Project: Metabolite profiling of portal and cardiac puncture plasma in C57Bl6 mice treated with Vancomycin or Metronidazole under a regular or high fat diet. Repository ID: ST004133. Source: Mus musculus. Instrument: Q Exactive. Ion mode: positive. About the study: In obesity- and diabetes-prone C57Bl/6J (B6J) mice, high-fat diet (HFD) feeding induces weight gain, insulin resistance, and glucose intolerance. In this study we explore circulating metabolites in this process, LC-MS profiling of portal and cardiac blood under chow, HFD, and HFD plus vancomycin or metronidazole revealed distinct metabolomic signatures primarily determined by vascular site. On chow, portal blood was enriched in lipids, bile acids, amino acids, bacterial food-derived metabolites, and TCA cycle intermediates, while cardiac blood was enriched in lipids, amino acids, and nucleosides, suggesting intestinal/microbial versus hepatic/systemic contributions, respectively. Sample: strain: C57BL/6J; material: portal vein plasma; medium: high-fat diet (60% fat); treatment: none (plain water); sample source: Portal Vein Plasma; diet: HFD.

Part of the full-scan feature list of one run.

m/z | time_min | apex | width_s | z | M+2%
416.298 | 1.64 | 1.0e6 | 2 | 1 | -
790.524 | 1.64 | 1.0e6 | 3 | 1 | 14
390.282 | 1.64 | 9.8e5 | 3 | - | -
373.256 | 1.64 | 7.9e5 | 3 | 1 | -
490.371 | 1.64 | 6.7e5 | 3 | 1 | -
321.164 | 1.64 | 5.3e5 | 2 | - | -
319.225 | 1.64 | 4.2e5 | 5 | - | -
476.355 | 1.64 | 2.6e5 | 7 | - | -
504.278 | 1.64 | 2.3e5 | 3 | - | -
269.246 | 1.64 | 2.2e5 | 3 | - | -
355.246 | 1.64 | 2.2e5 | 2 | - | -
528.351 | 1.64 | 2.0e5 | 3 | - | -
171.137 | 1.64 | 2.0e5 | 5 | - | -
489.208 | 1.64 | 2.0e5 | 3 | - | -
616.401 | 1.64 | 1.8e5 | 4 | - | -
369.261 | 1.64 | 1.8e5 | 3 | - | -
762.493 | 1.64 | 1.1e6 | 3 | 1 | 12
402.282 | 1.64 | 8.4e5 | 3 | 1 | -
376.267 | 1.64 | 7.6e5 | 3 | 1 | -
341.350 | 1.64 | 6.9e5 | 4 | 1 | -
443.309 | 1.64 | 5.8e5 | 3 | 1 | -
590.386 | 1.64 | 5.7e5 | 5 | 1 | -
330.261 | 1.64 | 2.7e5 | 3 | - | -
455.334 | 1.64 | 2.5e5 | 3 | - | -
197.153 | 1.64 | 2.2e5 | 3 | - | -
531.404 | 1.65 | 1.7e6 | 4 | 1 | -
199.168 | 1.65 | 8.7e5 | 4 | 1 | -
359.240 | 1.65 | 6.9e5 | 3 | 1 | -
604.402 | 1.65 | 5.5e5 | 4 | 1 | -
164.033 | 1.65 | 3.9e5 | 3 | - | -
295.225 | 1.65 | 3.5e5 | 5 | - | -
225.184 | 1.65 | 3.0e5 | 5 | - | -
501.340 | 1.65 | 3.0e5 | 4 | - | -
371.240 | 1.65 | 2.8e5 | 3 | - | -
676.421 | 1.65 | 1.9e6 | 3 | 1 | 10
504.351 | 1.65 | 1.2e6 | 4 | 1 | -
223.168 | 1.65 | 7.9e5 | 5 | 1 | -
362.251 | 1.65 | 6.0e5 | 6 | - | -
688.421 | 1.65 | 4.6e5 | 4 | 1 | -
149.059 | 1.65 | 3.8e5 | 3 | - | -
442.168 | 1.65 | 3.4e5 | 3 | - | -
674.406 | 1.65 | 3.4e5 | 4 | 1 | -
460.323 | 1.65 | 2.9e5 | 4 | - | -
315.121 | 1.65 | 2.2e5 | 2 | - | -
250.986 | 1.65 | 2.1e5 | 3 | - | -
662.406 | 1.66 | 2.2e6 | 3 | 1 | 10
748.477 | 1.66 | 1.5e6 | 4 | 1 | 12
487.324 | 1.66 | 5.4e5 | 2 | - | -
429.282 | 1.66 | 4.6e5 | 4 | - | -
251.199 | 1.66 | 2.4e5 | 6 | - | -
269.098 | 1.66 | 2.1e5 | 3 | - | -
473.308 | 1.66 | 2.6e6 | 3 | 1 | -
446.308 | 1.66 | 2.1e6 | 5 | 1 | -
648.391 | 1.66 | 1.4e6 | 3 | 1 | 8
590.422 | 1.66 | 7.5e5 | 4 | 1 | -
221.152 | 1.66 | 6.8e5 | 4 | 1 | -
460.296 | 1.66 | 5.6e5 | 1 | - | -
165.090 | 1.66 | 4.4e5 | 4 | - | -
541.370 | 1.66 | 4.3e5 | 3 | - | -
385.344 | 1.66 | 4.2e5 | 3 | 1 | -
474.339 | 1.66 | 4.2e5 | 5 | 1 | -
578.256 | 1.66 | 3.0e5 | 4 | 1 | -
495.290 | 1.66 | 2.4e5 | 2 | - | -
567.346 | 1.66 | 2.4e5 | 4 | - | -
667.361 | 1.66 | 2.3e5 | 3 | - | -
469.386 | 1.66 | 2.2e5 | 4 | - | -
481.274 | 1.66 | 2.0e5 | 3 | - | -
521.418 | 1.66 | 2.0e5 | 4 | - | -
301.214 | 1.66 | 1.9e5 | 4 | - | -
463.375 | 1.66 | 1.9e5 | 4 | - | -
681.376 | 1.66 | 1.8e5 | 4 | - | -
634.375 | 1.67 | 1.1e6 | 4 | 1 | -
559.380 | 1.67 | 7.8e5 | 3 | 1 | -
666.614 | 1.67 | 6.6e5 | 4 | 1 | -
604.438 | 1.67 | 3.4e5 | 4 | 1 | -
548.341 | 1.67 | 3.2e5 | 4 | - | -
285.092 | 1.67 | 2.7e5 | 4 | - | -
581.362 | 1.67 | 2.3e5 | 2 | - | -
222.096 | 1.67 | 2.1e5 | 7 | - | -
734.463 | 1.67 | 6.7e5 | 4 | 1 | -
455.297 | 1.67 | 6.6e5 | 4 | 1 | -
660.391 | 1.67 | 2.7e5 | 4 | - | -
459.292 | 1.68 | 2.7e6 | 4 | - | -
720.446 | 1.68 | 5.5e5 | 4 | 1 | -
662.478 | 1.68 | 3.3e5 | 3 | - | -
147.116 | 1.68 | 3.1e5 | 3 | - | -
203.178 | 1.68 | 2.4e5 | 2 | - | -
219.209 | 1.68 | 2.2e5 | 3 | - | -
545.366 | 1.68 | 8.7e5 | 4 | - | -
620.359 | 1.68 | 6.9e5 | 4 | 1 | -
223.987 | 1.68 | 6.5e5 | 5 | - | -
135.116 | 1.68 | 4.5e5 | 3 | - | -
175.147 | 1.68 | 4.1e5 | 3 | - | -
648.463 | 1.68 | 2.2e5 | 4 | - | -
444.293 | 1.68 | 2.2e5 | 4 | - | -
189.163 | 1.68 | 2.1e5 | 4 | - | -
131.533 | 1.69 | 6.0e5 | 2 | - | -
441.282 | 1.69 | 6.0e5 | 3 | - | -
161.132 | 1.69 | 5.9e5 | 3 | - | -
383.364 | 1.69 | 3.9e5 | 2 | 1 | -
354.261 | 1.69 | 3.5e5 | 3 | - | -
121.101 | 1.69 | 3.5e5 | 3 | - | -
569.305 | 1.69 | 3.0e5 | 3 | - | -
149.132 | 1.69 | 2.8e5 | 3 | - | -
92.336 | 1.69 | 2.2e5 | 2 | - | -
257.225 | 1.69 | 2.2e5 | 2 | - | -
205.194 | 1.69 | 2.0e5 | 2 | - | -
648.426 | 1.69 | 2.0e5 | 3 | - | -
123.116 | 1.69 | 2.0e5 | 4 | - | -
467.259 | 1.69 | 1.8e6 | 3 | 1 | -
527.355 | 1.69 | 4.3e5 | 4 | 1 | -
243.209 | 1.69 | 3.7e5 | 3 | - | -
639.403 | 1.69 | 3.6e5 | 3 | 1 | -
706.431 | 1.69 | 3.4e5 | 3 | 1 | -
355.261 | 1.69 | 2.6e5 | 1 | - | -
547.365 | 1.69 | 2.3e5 | 3 | - | -
599.412 | 1.69 | 2.3e5 | 3 | - | -
100.075 | 1.69 | 2.1e5 | 17 | - | -
81.069 | 1.69 | 2.0e5 | 3 | - | -
391.282 | 1.69 | 1.4e6 | 3 | 1 | -
502.241 | 1.69 | 7.2e5 | 4 | 1 | -
373.271 | 1.69 | 7.0e5 | 3 | 1 | -
432.292 | 1.69 | 4.9e5 | 5 | - | -
383.328 | 1.69 | 2.2e5 | 5 | - | -
614.239 | 1.69 | 2.1e5 | 4 | - | -
415.318 | 1.69 | 1.8e5 | 2 | - | -
634.448 | 1.70 | 2.6e6 | 4 | 1 | 9
317.194 | 1.70 | 1.4e6 | 5 | 1 | -
274.199 | 1.70 | 7.7e5 | 8 | - | -
418.277 | 1.70 | 6.8e5 | 4 | - | -
606.345 | 1.70 | 5.1e5 | 3 | 1 | -
394.223 | 1.70 | 3.6e5 | 3 | - | -
325.250 | 1.70 | 2.7e5 | 2 | - | -
617.421 | 1.70 | 2.4e5 | 2 | - | -
574.391 | 1.70 | 2.1e5 | 5 | - | -
430.276 | 1.70 | 1.8e5 | 2 | - | -
499.324 | 1.70 | 2.0e6 | 4 | 1 | -
144.981 | 1.70 | 1.7e6 | 1 | - | -
334.220 | 1.70 | 1.4e6 | 5 | - | -
119.085 | 1.70 | 8.5e5 | 4 | - | -
475.307 | 1.70 | 7.8e5 | 4 | - | -
546.361 | 1.70 | 6.6e5 | 5 | - | -
439.228 | 1.70 | 5.9e5 | 3 | - | -
313.319 | 1.70 | 5.3e5 | 4 | - | -
678.400 | 1.70 | 3.7e5 | 3 | - | -
453.244 | 1.70 | 3.0e5 | 3 | - | -
611.498 | 1.70 | 2.6e5 | 2 | - | -
555.337 | 1.70 | 2.5e5 | 3 | - | -
621.435 | 1.70 | 2.5e5 | 3 | - | -
283.261 | 1.70 | 2.4e5 | 2 | - | -
529.334 | 1.70 | 1.9e5 | 4 | - | -
353.245 | 1.71 | 2.5e6 | 3 | 1 | -
413.251 | 1.71 | 2.1e6 | 3 | 1 | -
436.278 | 1.71 | 9.5e5 | 3 | - | -
539.316 | 1.71 | 8.0e5 | 4 | - | -
320.204 | 1.71 | 3.8e5 | 7 | - | -
592.329 | 1.71 | 3.5e5 | 3 | - | -
692.415 | 1.71 | 3.4e5 | 3 | - | -
646.376 | 1.71 | 1.9e5 | 5 | - | -
335.234 | 1.71 | 1.9e5 | 2 | - | -
466.247 | 1.71 | 2.9e5 | 4 | - | -
431.298 | 1.72 | 1.9e6 | 5 | - | -
458.271 | 1.72 | 1.6e6 | 3 | 1 | -
571.380 | 1.72 | 7.5e5 | 3 | 1 | -
345.225 | 1.72 | 7.2e5 | 5 | - | -
646.536 | 1.72 | 6.8e5 | 3 | 1 | -
157.049 | 1.72 | 4.9e5 | 5 | - | -
671.266 | 1.72 | 3.5e5 | 4 | - | -
335.223 | 1.72 | 2.6e5 | 3 | - | -
478.202 | 1.72 | 2.5e5 | 3 | - | -
522.235 | 1.72 | 2.4e5 | 3 | - | -
416.261 | 1.72 | 2.2e5 | 3 | - | -
439.265 | 1.72 | 2.0e5 | 3 | - | -
277.126 | 1.72 | 2.3e6 | 5 | 1 | -
448.324 | 1.72 | 1.2e6 | 4 | 1 | -
306.189 | 1.72 | 8.5e5 | 4 | - | -
399.271 | 1.72 | 7.5e5 | 5 | - | -
620.432 | 1.72 | 6.0e5 | 3 | - | -
294.153 | 1.72 | 4.6e5 | 5 | - | -
519.333 | 1.72 | 4.4e5 | 3 | - | -
404.261 | 1.72 | 4.4e5 | 5 | - | -
289.163 | 1.72 | 3.3e5 | 5 | - | -
540.319 | 1.72 | 2.4e5 | 3 | - | -
327.251 | 1.72 | 2.1e5 | 7 | - | -
632.627 | 1.72 | 1.9e5 | 2 | - | -
578.314 | 1.72 | 1.8e5 | 3 | - | -
474.303 | 1.73 | 2.4e6 | 4 | - | -
331.245 | 1.73 | 8.0e5 | 3 | 1 | -
611.372 | 1.73 | 5.7e5 | 3 | 1 | -
411.234 | 1.73 | 5.2e5 | 3 | - | -
390.246 | 1.73 | 4.8e5 | 4 | - | -
425.212 | 1.73 | 4.1e5 | 3 | - | -
130.084 | 1.73 | 3.8e5 | 3 | - | -
501.303 | 1.73 | 3.6e5 | 4 | - | -
345.261 | 1.73 | 3.1e5 | 4 | - | -
449.146 | 1.73 | 3.0e5 | 3 | - | -
418.173 | 1.73 | 2.6e5 | 3 | - | -
265.178 | 1.73 | 2.3e5 | 6 | - | -
373.292 | 1.73 | 1.9e5 | 2 | - | -
511.285 | 1.73 | 2.0e6 | 3 | 1 | -
385.219 | 1.73 | 1.9e6 | 3 | 1 | -
465.243 | 1.73 | 1.3e6 | 5 | - | -
430.240 | 1.73 | 7.3e5 | 2 | - | -
313.235 | 1.73 | 6.8e5 | 5 | 1 | -
203.090 | 1.73 | 6.5e5 | 5 | - | -
451.227 | 1.73 | 4.8e5 | 4 | - | -
541.275 | 1.73 | 4.3e5 | 4 | - | -
646.608 | 1.73 | 3.6e5 | 3 | - | -
487.288 | 1.73 | 2.7e5 | 3 | - | -
483.292 | 1.73 | 2.7e5 | 3 | - | -
418.287 | 1.73 | 2.7e5 | 1 | - | -
630.305 | 1.73 | 2.4e5 | 1 | - | -
478.231 | 1.73 | 2.3e5 | 3 | - | -
672.269 | 1.73 | 2.1e5 | 2 | - | -
476.215 | 1.73 | 2.1e5 | 2 | - | -
534.326 | 1.73 | 2.1e5 | 7 | - | -
648.624 | 1.73 | 1.9e6 | 3 | 1 | -
518.332 | 1.73 | 1.1e6 | 5 | - | -
592.402 | 1.73 | 6.7e5 | 3 | 1 | -
86.096 | 1.73 | 6.3e5 | 2 | - | -
636.624 | 1.73 | 4.9e5 | 3 | 1 | -
317.230 | 1.74 | 2.3e6 | 3 | - | -
371.204 | 1.74 | 1.0e6 | 3 | 1 | -
650.639 | 1.74 | 6.4e5 | 3 | 1 | -
348.235 | 1.74 | 5.3e5 | 7 | - | -
620.592 | 1.74 | 5.1e5 | 3 | 1 | -
388.157 | 1.74 | 2.6e5 | 8 | - | -
513.243 | 1.74 | 2.0e5 | 2 | - | -
126.508 | 1.74 | 1.9e5 | 1 | - | -
299.220 | 1.74 | 1.4e6 | 4 | 1 | -
385.256 | 1.74 | 1.3e6 | 3 | 1 | -
437.212 | 1.74 | 8.7e5 | 5 | - | -
630.613 | 1.74 | 5.0e5 | 4 | 1 | -
543.350 | 1.74 | 4.2e5 | 3 | - | -
634.608 | 1.74 | 3.6e5 | 3 | 1 | -
411.196 | 1.74 | 3.0e5 | 4 | - | -
463.277 | 1.74 | 2.1e5 | 2 | - | -
292.173 | 1.74 | 2.0e5 | 2 | - | -
578.386 | 1.75 | 2.3e6 | 3 | 1 | -
420.293 | 1.75 | 1.8e6 | 3 | 1 | -
622.608 | 1.75 | 1.3e6 | 3 | 1 | -
397.219 | 1.75 | 4.8e5 | 4 | - | -
388.266 | 1.75 | 4.4e5 | 5 | - | -
238.179 | 1.75 | 4.3e5 | 3 | - | -
287.220 | 1.75 | 2.8e5 | 4 | - | -
273.215 | 1.75 | 2.8e5 | 3 | - | -
211.108 | 1.75 | 2.7e5 | 3 | - | -
657.250 | 1.75 | 2.5e5 | 3 | - | -
583.341 | 1.75 | 2.4e5 | 3 | - | -
174.148 | 1.75 | 2.2e5 | 2 | - | -
205.142 | 1.75 | 2.1e5 | 1 | - | -
560.229 | 1.75 | 2.0e5 | 4 | - | -
376.230 | 1.75 | 2.0e5 | 3 | - | -
375.199 | 1.75 | 2.3e6 | 3 | 1 | -
256.189 | 1.75 | 2.2e6 | 4 | - | -
267.170 | 1.75 | 1.5e6 | 3 | 1 | -
218.137 | 1.75 | 1.5e6 | 8 | - | -
403.266 | 1.75 | 1.4e6 | 5 | - | -
156.137 | 1.75 | 6.7e5 | 3 | - | -
217.142 | 1.75 | 5.0e5 | 2 | - | -
318.233 | 1.75 | 4.9e5 | 3 | - | -
253.178 | 1.75 | 4.4e5 | 4 | - | -
374.251 | 1.75 | 4.2e5 | 4 | - | -
242.174 | 1.75 | 4.1e5 | 2 | - | -
455.261 | 1.75 | 3.5e5 | 3 | - | -
243.194 | 1.75 | 3.3e5 | 5 | - | -
249.147 | 1.75 | 3.2e5 | 3 | - | -
401.251 | 1.75 | 3.1e5 | 4 | - | -
608.593 | 1.75 | 2.5e5 | 2 | - | -
111.116 | 1.75 | 2.4e5 | 4 | - | -
129.127 | 1.75 | 2.4e5 | 3 | - | -
341.193 | 1.75 | 2.4e5 | 5 | - | -
265.102 | 1.75 | 2.3e5 | 2 | - | -
469.277 | 1.75 | 2.2e5 | 3 | - | -
415.266 | 1.75 | 2.0e5 | 5 | - | -
462.275 | 1.76 | 8.8e5 | 3 | - | -
385.292 | 1.76 | 4.0e5 | 3 | - | -
260.184 | 1.76 | 3.4e5 | 4 | - | -
416.225 | 1.76 | 2.8e5 | 1 | - | -
339.214 | 1.76 | 2.5e5 | 5 | - | -
267.194 | 1.76 | 2.2e5 | 3 | - | -
269.209 | 1.76 | 2.0e5 | 7 | - | -
406.277 | 1.76 | 2.5e6 | 3 | 1 | -
389.287 | 1.76 | 2.4e6 | 3 | 1 | -
483.254 | 1.76 | 2.2e6 | 4 | - | -
371.240 | 1.76 | 2.0e6 | 3 | 1 | -
371.276 | 1.76 | 1.9e6 | 3 | 1 | -
346.220 | 1.76 | 1.6e6 | 4 | 1 | -
389.251 | 1.76 | 1.4e6 | 6 | 1 | -
144.981 | 1.76 | 5.6e5 | 3 | - | -
604.599 | 1.76 | 3.6e5 | 2 | - | -
146.979 | 1.76 | 3.6e5 | 2 | - | -
124.111 | 1.76 | 3.2e5 | 3 | - | -
343.173 | 1.76 | 3.0e5 | 2 | - | -
152.106 | 1.76 | 2.9e5 | 2 | - | -
427.230 | 1.76 | 2.3e5 | 3 | - | -
373.219 | 1.76 | 2.1e5 | 3 | - | -
334.256 | 1.76 | 2.0e5 | 4 | - | -
170.117 | 1.76 | 1.9e5 | 2 | - | -
378.209 | 1.77 | 2.4e6 | 3 | 1 | -
375.271 | 1.77 | 2.3e6 | 3 | - | -
276.215 | 1.77 | 1.7e6 | 5 | - | -
432.189 | 1.77 | 1.6e6 | 4 | 1 | -
361.183 | 1.77 | 1.5e6 | 3 | 1 | -
357.224 | 1.77 | 1.4e6 | 3 | 1 | -
392.261 | 1.77 | 1.3e6 | 3 | - | -
273.204 | 1.77 | 1.0e6 | 3 | - | -
375.235 | 1.77 | 1.0e6 | 7 | - | -
332.204 | 1.77 | 9.8e5 | 3 | - | -
327.214 | 1.77 | 8.4e5 | 6 | - | -
203.127 | 1.77 | 7.6e5 | 3 | - | -
237.147 | 1.77 | 6.3e5 | 5 | - | -
306.225 | 1.77 | 5.7e5 | 3 | - | -
139.111 | 1.77 | 5.1e5 | 6 | - | -
594.578 | 1.77 | 4.8e5 | 2 | - | -
357.188 | 1.77 | 4.6e5 | 3 | - | -
129.090 | 1.77 | 4.3e5 | 6 | - | -
178.085 | 1.77 | 4.3e5 | 2 | - | -
157.121 | 1.77 | 4.1e5 | 5 | - | -
448.184 | 1.77 | 3.9e5 | 3 | - | -
255.194 | 1.77 | 3.8e5 | 3 | - | -
195.137 | 1.77 | 3.5e5 | 5 | - | -
625.261 | 1.77 | 2.7e5 | 2 | - | -
279.111 | 1.77 | 2.7e5 | 3 | - | -
344.213 | 1.77 | 2.6e5 | 4 | - | -
286.199 | 1.77 | 2.0e5 | 6 | - | -
219.141 | 1.77 | 1.9e5 | 2 | - | -
357.261 | 1.77 | 2.4e6 | 3 | 1 | -
417.282 | 1.77 | 2.2e6 | 6 | 1 | -
185.116 | 1.77 | 6.4e5 | 6 | - | -
387.235 | 1.77 | 2.5e5 | 3 | - | -
364.194 | 1.77 | 8.4e5 | 3 | - | -
641.255 | 1.77 | 7.7e5 | 4 | - | -
304.173 | 1.77 | 7.3e5 | 4 | - | -
666.634 | 1.77 | 5.5e5 | 3 | 1 | -
333.188 | 1.77 | 5.3e5 | 3 | - | -
309.204 | 1.77 | 3.0e5 | 3 | - | -
263.162 | 1.77 | 2.2e5 | 2 | - | -
390.209 | 1.78 | 2.2e6 | 3 | 1 | -
228.158 | 1.78 | 9.0e5 | 3 | - | -
258.170 | 1.78 | 6.8e5 | 3 | - | -
295.188 | 1.78 | 6.3e5 | 4 | - | -
376.275 | 1.78 | 6.2e5 | 2 | - | -
311.182 | 1.78 | 5.9e5 | 5 | - | -
325.198 | 1.78 | 5.0e5 | 5 | - | -
215.163 | 1.78 | 3.7e5 | 4 | - | -
277.218 | 1.78 | 3.6e5 | 2 | - | -
566.547 | 1.78 | 3.2e5 | 1 | - | -
393.264 | 1.78 | 3.0e5 | 2 | - | -
395.165 | 1.78 | 2.7e5 | 3 | - | -
279.193 | 1.78 | 2.7e5 | 2 | - | -
101.059 | 1.78 | 2.5e5 | 4 | - | -
469.238 | 1.78 | 1.9e6 | 4 | 1 | -
350.215 | 1.78 | 1.3e6 | 4 | 1 | -
313.139 | 1.78 | 9.6e5 | 3 | - | -
423.211 | 1.78 | 6.6e5 | 3 | - | -
347.167 | 1.78 | 6.4e5 | 3 | - | -
399.211 | 1.78 | 5.5e5 | 2 | - | -
210.148 | 1.78 | 4.6e5 | 3 | - | -
329.147 | 1.78 | 4.4e5 | 5 | - | -
400.251 | 1.78 | 3.3e5 | 2 | - | -
631.234 | 1.78 | 2.7e5 | 3 | - | -
115.075 | 1.78 | 2.7e5 | 6 | - | -
640.618 | 1.78 | 2.4e5 | 2 | - | -
455.222 | 1.79 | 1.9e6 | 3 | 1 | -
419.225 | 1.79 | 1.8e6 | 3 | - | -
320.241 | 1.79 | 1.7e6 | 4 | 1 | -
376.193 | 1.79 | 1.2e6 | 3 | 1 | -
221.152 | 1.79 | 9.9e5 | 5 | - | -
378.246 | 1.79 | 8.1e5 | 5 | - | -
473.271 | 1.79 | 7.9e5 | 3 | - | -
240.166 | 1.79 | 7.6e5 | 4 | - | -
143.106 | 1.79 | 7.4e5 | 4 | - | -
409.181 | 1.79 | 7.3e5 | 4 | - | -
318.188 | 1.79 | 6.3e5 | 4 | - | -
520.506 | 1.79 | 6.2e5 | 2 | - | -
221.116 | 1.79 | 5.7e5 | 5 | - | -
298.199 | 1.79 | 3.8e5 | 5 | - | -
268.153 | 1.79 | 3.6e5 | 4 | - | -
642.258 | 1.79 | 3.5e5 | 3 | - | -
284.184 | 1.79 | 3.2e5 | 5 | - | -
302.194 | 1.79 | 2.9e5 | 6 | - | -
97.101 | 1.79 | 9.8e5 | 3 | - | -
476.282 | 1.79 | 8.6e5 | 3 | - | -
341.230 | 1.79 | 7.8e5 | 4 | - | -
350.178 | 1.79 | 5.7e5 | 2 | - | -
423.196 | 1.79 | 5.1e5 | 5 | - | -
524.501 | 1.79 | 3.6e5 | 2 | - | -
550.355 | 1.79 | 3.6e5 | 2 | - | -
293.173 | 1.79 | 3.4e5 | 3 | - | -
406.313 | 1.80 | 2.5e6 | 4 | 1 | -
399.248 | 1.80 | 1.6e6 | 3 | - | -
538.517 | 1.80 | 1.5e6 | 3 | 1 | -
441.206 | 1.80 | 1.4e6 | 3 | 1 | -
109.101 | 1.80 | 9.1e5 | 6 | - | -
359.240 | 1.80 | 8.7e5 | 2 | - | -
364.230 | 1.80 | 8.2e5 | 5 | 1 | -
508.309 | 1.80 | 5.8e5 | 3 | 1 | -
246.168 | 1.80 | 5.6e5 | 6 | - | -
448.251 | 1.80 | 4.5e5 | 3 | - | -
